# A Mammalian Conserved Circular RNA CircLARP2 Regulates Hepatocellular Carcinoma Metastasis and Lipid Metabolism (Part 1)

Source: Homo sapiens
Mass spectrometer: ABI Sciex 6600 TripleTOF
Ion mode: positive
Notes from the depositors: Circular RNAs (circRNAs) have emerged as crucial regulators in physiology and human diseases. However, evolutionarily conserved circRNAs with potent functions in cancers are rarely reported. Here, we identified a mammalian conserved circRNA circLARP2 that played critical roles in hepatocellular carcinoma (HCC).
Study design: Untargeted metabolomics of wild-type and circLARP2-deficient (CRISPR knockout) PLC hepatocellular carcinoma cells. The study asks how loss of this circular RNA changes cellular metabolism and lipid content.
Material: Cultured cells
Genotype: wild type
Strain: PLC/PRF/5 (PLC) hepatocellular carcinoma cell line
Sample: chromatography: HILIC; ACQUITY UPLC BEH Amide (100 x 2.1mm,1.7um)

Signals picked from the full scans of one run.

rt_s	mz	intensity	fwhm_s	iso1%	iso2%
311	1199.364	4.5e3	8	-	-
311	840.384	4.4e3	7	-	-
311	1015.005	4.2e3	7	-	-
311	968.023	3.4e3	8	112	-
311	953.994	3.4e3	5	-	-
311	763.529	2.3e3	3	-	-
311	786.964	2.3e3	5	-	-
311	638.511	9.9e3	12	-	-
311	1144.364	9.5e3	8	-	-
311	1089.691	8.6e3	6	-	-
311	758.650	5.7e3	18	25	-
311	980.687	3.3e3	8	-	-
311	639.012	2.9e3	12	-	-
312	1116.691	1.4e4	9	-	-
312	1042.682	5.1e3	4	-	-
312	1097.011	4.3e3	13	-	-
313	567.986	2.0e4	6	12	-
313	1182.999	8.6e3	6	72	-
313	277.087	6.2e3	4	-	-
313	1142.506	6.1e3	16	88	-
313	1179.009	4.7e3	6	-	-
313	1097.347	3.5e3	5	-	-
313	907.971	3.2e3	5	-	-
313	514.409	2.9e3	10	-	-
313	539.973	2.4e3	5	-	-
313	854.993	2.0e4	18	54	-
313	1061.690	1.8e4	8	34	-
313	1034.688	1.6e4	8	-	-
313	1143.694	1.6e4	8	109	-
313	978.000	1.5e4	17	65	-
313	1019.000	1.4e4	16	62	-
313	952.364	1.4e4	6	-	-
313	980.021	1.4e4	8	-	-
313	1117.026	9.9e3	10	-	-
313	844.519	9.4e3	11	-	-
313	1199.027	9.4e3	6	-	-
313	952.693	8.8e3	7	-	-
313	650.488	7.8e3	6	-	-
313	1035.362	6.1e3	6	-	-
313	1069.676	4.6e3	5	-	-
